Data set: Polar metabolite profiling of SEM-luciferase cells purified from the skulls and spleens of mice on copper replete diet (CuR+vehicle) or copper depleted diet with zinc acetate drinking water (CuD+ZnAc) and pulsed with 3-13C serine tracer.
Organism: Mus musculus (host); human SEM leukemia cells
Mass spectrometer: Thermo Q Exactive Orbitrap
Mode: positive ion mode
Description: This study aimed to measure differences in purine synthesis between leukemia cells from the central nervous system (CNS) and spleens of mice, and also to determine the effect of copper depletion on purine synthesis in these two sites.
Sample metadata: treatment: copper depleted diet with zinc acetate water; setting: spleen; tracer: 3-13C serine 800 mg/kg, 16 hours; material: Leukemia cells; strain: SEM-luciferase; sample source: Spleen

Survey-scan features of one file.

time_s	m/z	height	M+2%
527	281.130	3.2e5	-
527	538.101	3.2e5	-
527	115.050	2.9e5	-
527	104.113	2.8e5	-
527	288.115	2.2e5	-
527	389.102	2.1e5	-
528	410.051	8.5e5	-
528	421.088	6.8e5	-
528	222.026	4.1e5	-
528	277.130	3.6e5	-
528	464.054	3.3e5	-
528	220.078	3.3e5	-
528	350.055	2.5e5	-
528	89.107	2.4e5	-
528	291.059	1.9e5	-
528	349.999	1.8e5	-
529	448.079	7.4e5	-
529	409.055	3.5e5	-
529	453.075	2.3e5	-
529	157.079	1.9e5	-
529	95.060	1.7e5	-
529	280.093	1.4e5	-
530	207.057	3.6e5	-
530	184.140	3.4e5	-
530	86.096	2.4e5	-
530	174.075	2.2e5	-
530	112.086	2.2e5	-
531	178.008	5.3e5	-
531	146.165	3.7e5	-
531	74.060	3.2e5	-
531	356.055	2.8e5	-
531	98.096	2.7e5	-
531	539.004	2.5e5	-
531	167.081	1.7e5	-
532	88.112	9.0e5	-
532	819.098	8.1e5	-
532	114.054	7.6e5	-
532	157.060	5.8e5	-
532	345.089	5.1e5	-
532	200.102	4.6e5	-
532	412.091	3.6e5	-
532	663.419	3.3e5	-
532	170.092	3.0e5	-
532	518.223	2.9e5	-
532	133.097	2.8e5	-
532	309.117	2.7e5	-
532	210.195	2.4e5	-
532	156.149	2.2e5	-
532	274.061	2.1e5	-
532	157.133	2.0e5	-
532	478.054	1.7e5	-
532	298.028	1.6e5	-
532	290.231	1.6e5	-
534	141.065	4.0e5	-
534	810.569	3.8e5	-
534	324.031	2.9e5	-
534	158.092	2.8e5	-
534	92.046	2.8e5	-
534	312.103	2.8e5	-
534	742.073	2.7e5	-
534	435.194	2.4e5	-
534	664.081	2.4e5	-
534	522.009	1.9e5	-
534	180.101	1.5e5	-
535	529.013	7.1e5	-
535	180.086	6.9e5	-
535	177.100	6.4e5	-
535	710.084	5.7e5	-
535	691.106	4.1e5	-
535	438.353	4.0e5	-
535	299.089	3.7e5	-
535	479.017	3.4e5	-
535	680.132	2.9e5	-
535	438.196	2.9e5	-
535	198.075	2.4e5	-
535	405.176	2.2e5	-
535	746.572	2.2e5	-
535	130.097	2.1e5	-
535	96.044	2.1e5	-
535	135.041	2.0e5	-
535	190.107	1.7e5	-
535	411.355	1.7e5	-
536	477.052	9.4e5	-
536	115.086	8.7e5	-
536	837.119	5.7e5	-
536	542.991	5.6e5	-
536	459.047	5.1e5	-
536	160.073	3.9e5	-
536	234.152	2.7e5	-
536	396.177	2.1e5	-
537	437.067	8.2e5	-
537	630.050	5.5e5	-
537	420.063	4.8e5	-
537	570.095	3.4e5	-
537	111.055	3.0e5	-
537	126.266	2.3e5	-
537	302.008	2.0e5	-
537	160.180	1.9e5	-
537	851.049	1.9e5	-
537	506.224	1.6e5	-
537	190.070	1.5e5	-
537	720.556	1.5e5	-
538	317.042	4.4e5	-
538	504.989	3.8e5	-
538	214.069	2.4e5	-
538	505.100	2.2e5	-
538	850.042	2.1e5	-
538	505.343	1.9e5	-
538	163.132	1.8e5	-
538	388.234	1.7e5	-
538	73.076	1.6e5	-
538	358.351	1.6e5	-
538	380.317	1.4e5	-
539	510.035	9.6e5	-
539	505.008	7.3e5	-
539	148.003	1.8e5	-
539	129.065	1.7e5	-
539	543.992	1.4e5	-
539	114.110	1.4e5	-
541	376.008	5.0e5	-
541	205.189	1.9e5	-
541	127.025	1.5e5	-
542	530.021	7.8e5	-
542	454.093	7.1e5	-
542	306.047	4.2e5	-
542	196.060	3.8e5	-
542	548.999	3.7e5	-
542	472.101	2.8e5	-
542	340.972	2.3e5	-
542	563.088	2.3e5	-
542	426.346	2.2e5	-
542	168.157	2.1e5	-
542	504.732	2.1e5	-
542	861.042	2.0e5	-
542	577.380	1.9e5	-
542	251.179	1.9e5	-
542	257.070	1.9e5	-
542	101.115	1.8e5	-
542	538.044	1.8e5	-
542	216.083	1.7e5	-
542	86.060	1.6e5	-
542	244.159	1.6e5	-
542	71.938	1.4e5	-
542	124.039	1.4e5	-
542	264.040	1.3e5	-
543	119.085	2.2e5	-
543	302.052	2.2e5	-
543	449.025	2.0e5	-
543	198.184	1.9e5	-
543	442.339	1.6e5	-
543	112.075	1.4e5	-
544	560.045	6.5e5	-
544	76.039	4.7e5	-
544	859.044	3.2e5	-
544	526.398	3.0e5	-
544	378.050	2.8e5	-
544	227.180	2.8e5	-
544	863.040	2.7e5	-
544	185.091	2.5e5	-
544	487.051	2.5e5	-
544	263.047	1.8e5	-
544	180.101	1.7e5	-
545	336.126	7.9e5	-
545	345.018	3.4e5	-
545	398.061	2.3e5	-
546	272.993	4.3e5	-
546	390.968	3.3e5	-
546	216.982	2.9e5	-
546	528.988	2.1e5	-
546	468.360	1.8e5	-
546	96.044	1.7e5	-
546	208.168	1.6e5	-
546	155.010	1.3e5	-
546	214.046	1.2e5	-
547	321.040	4.9e5	-
547	392.965	3.1e5	-
547	310.100	2.6e5	-
547	526.992	2.2e5	-
547	343.279	1.9e5	-
547	389.052	1.7e5	-
547	280.093	1.7e5	-
547	394.961	1.6e5	-
547	204.121	1.6e5	-
547	164.055	1.5e5	-
547	613.126	1.5e5	-
547	142.122	1.5e5	-
547	328.096	1.4e5	-
547	164.073	1.4e5	-
549	448.022	9.2e5	-
549	184.080	6.9e5	-
549	376.974	3.8e5	-
549	320.047	3.1e5	-
549	272.010	2.6e5	-
549	378.971	2.4e5	-
549	157.169	2.2e5	-
549	162.112	2.1e5	-
549	284.043	2.0e5	-
549	413.371	1.8e5	-
549	379.088	1.6e5	-
549	132.101	1.6e5	-
549	489.332	1.5e5	-
549	368.297	1.4e5	-
549	380.970	1.4e5	-
549	133.079	1.4e5	-
550	410.352	5.8e5	-
550	290.019	2.8e5	-
551	273.992	3.1e5	-
551	461.332	2.4e5	-
551	301.041	1.8e5	-
551	351.003	1.8e5	-
551	432.255	1.5e5	-
551	136.111	1.2e5	-
551	234.093	1.2e5	-
552	216.045	5.6e5	-
552	238.087	2.0e5	-
552	106.086	1.7e5	-
552	155.044	1.5e5	-
552	350.289	1.1e5	-
553	112.050	7.4e5	-
553	335.044	3.1e5	-
553	511.064	2.4e5	-
553	371.978	2.2e5	-
553	453.029	1.7e5	-
553	273.008	1.6e5	-
553	150.127	1.3e5	-
553	142.049	1.2e5	-
554	330.032	2.7e5	-
554	442.094	2.0e5	-
554	160.096	1.4e5	-
554	340.012	1.3e5	-
554	274.989	1.3e5	-
555	205.080	5.5e5	-
555	708.481	2.4e5	-
557	360.133	3.1e5	-
557	156.987	2.1e5	-
558	349.001	9.5e5	-
558	347.009	8.3e5	-
558	363.037	6.4e5	-
558	445.357	5.6e5	-
558	97.028	3.2e5	-
558	350.996	3.2e5	-
558	159.157	3.1e5	-
558	380.149	2.9e5	-
558	116.143	2.4e5	-
558	146.044	2.2e5	-
558	213.014	2.2e5	-
558	449.312	1.9e5	-
558	172.071	1.7e5	-
558	342.054	1.5e5	-
558	353.091	1.3e5	-
559	760.553	8.3e5	-
559	680.447	4.4e5	-
559	460.177	3.9e5	-
559	788.584	3.5e5	-
559	845.411	3.0e5	-
559	129.065	2.3e5	-
559	302.075	2.3e5	-
559	428.115	2.3e5	-
559	752.040	2.1e5	-
559	465.964	1.9e5	-
559	492.005	1.8e5	-
559	71.938	1.6e5	-
559	112.095	1.5e5	-
559	361.001	1.5e5	-
560	641.999	7.8e5	18
560	158.044	4.7e5	-
560	244.052	2.8e5	-
560	320.095	2.3e5	-
560	144.157	1.9e5	-
560	296.053	1.9e5	-
560	856.041	1.8e5	-
560	254.102	1.7e5	-
560	114.110	1.7e5	-
560	158.080	1.6e5	-
560	188.127	1.2e5	-
561	191.065	7.7e5	-
561	184.081	6.7e5	-
561	114.066	5.8e5	-
561	509.010	2.5e5	-
561	190.107	2.3e5	-
561	235.052	2.0e5	-
561	762.564	1.8e5	-
561	403.096	1.5e5	-
561	411.141	1.2e5	-
562	295.091	6.8e5	-
562	446.069	5.1e5	-
562	402.066	4.5e5	-
562	184.084	4.2e5	-
562	236.994	4.0e5	-
562	178.070	2.5e5	-
562	350.310	2.1e5	-
562	506.224	2.1e5	-
562	410.051	2.0e5	-
562	758.537	2.0e5	-
562	297.123	1.9e5	-
562	811.573	1.9e5	-
562	325.099	1.7e5	-
562	151.096	1.7e5	-
562	216.011	1.6e5	-
562	660.010	1.6e5	-
562	150.112	1.6e5	-
562	735.540	1.6e5	-
562	175.147	1.6e5	-
562	211.062	1.5e5	-
562	242.170	1.4e5	-
562	505.981	1.4e5	-
562	207.016	1.3e5	-
562	370.313	1.2e5	-
563	422.013	9.5e5	-
563	184.064	8.4e5	-
563	649.431	7.9e5	-
563	491.003	7.1e5	-
563	855.037	6.0e5	-
563	260.045	5.2e5	-
563	255.003	5.1e5	-
563	325.062	4.3e5	-
563	233.022	3.8e5	-
563	174.997	3.7e5	-
563	289.046	2.9e5	-
563	263.069	2.7e5	-
563	471.972	2.3e5	-
563	144.987	2.1e5	-
563	340.071	2.0e5	-
563	646.010	2.0e5	-
563	71.939	2.0e5	-
563	572.034	2.0e5	-
563	303.070	2.0e5	-
563	703.541	1.6e5	-
563	396.177	1.6e5	-
563	755.110	1.6e5	-
563	791.123	1.5e5	-
563	442.094	1.5e5	-
563	242.061	1.5e5	-
563	245.188	1.4e5	-
563	467.988	1.3e5	-
565	365.087	5.5e5	-
565	174.039	5.5e5	-
565	652.019	3.2e5	-
565	321.115	2.5e5	-
565	209.043	1.9e5	-
565	264.064	1.7e5	-
565	143.045	1.5e5	-
565	577.380	1.4e5	-
565	190.070	1.3e5	-
566	257.036	3.1e5	-
566	239.062	1.9e5	-
566	248.071	1.9e5	-
566	123.044	1.5e5	-
566	170.081	1.3e5	-
566	324.203	1.2e5	-
567	424.066	3.4e5	-
567	126.054	3.0e5	-
567	370.033	1.8e5	-
567	236.072	1.7e5	-
567	156.029	1.4e5	-
568	239.027	6.2e5	-
568	168.065	5.4e5	-
568	131.033	5.3e5	-
568	321.079	4.3e5	-
568	844.408	3.8e5	-
568	296.086	3.4e5	-
568	232.077	3.2e5	-
568	255.058	3.1e5	-
568	322.063	3.1e5	-
568	324.079	2.8e5	-
568	247.087	2.8e5	-
568	319.063	2.7e5	-
568	260.069	2.4e5	-
568	813.653	2.1e5	-
568	388.125	1.9e5	-
568	266.080	1.9e5	-
568	247.160	1.8e5	-
568	113.023	1.5e5	-
568	381.024	1.5e5	-
568	216.083	1.4e5	-
569	615.121	9.3e5	-
569	278.078	8.3e5	-
569	324.045	5.2e5	-
569	752.484	1.9e5	-
569	206.064	1.7e5	-
569	533.354	1.5e5	-
569	228.228	1.5e5	-
569	407.060	1.3e5	-
570	276.110	2.8e5	-
570	965.077	2.6e5	-
570	156.101	1.4e5	-
570	160.180	1.0e5	-
572	771.058	4.0e5	-
572	591.005	2.0e5	-
572	347.042	1.6e5	-
572	413.371	1.5e5	-
572	375.072	1.4e5	-
572	174.127	1.4e5	-
572	784.552	1.3e5	-
572	192.137	1.2e5	-
573	245.036	1.0e6	-
573	103.131	5.6e5	-
573	428.360	5.1e5	-
573	131.117	3.9e5	-
573	377.998	2.5e5	-
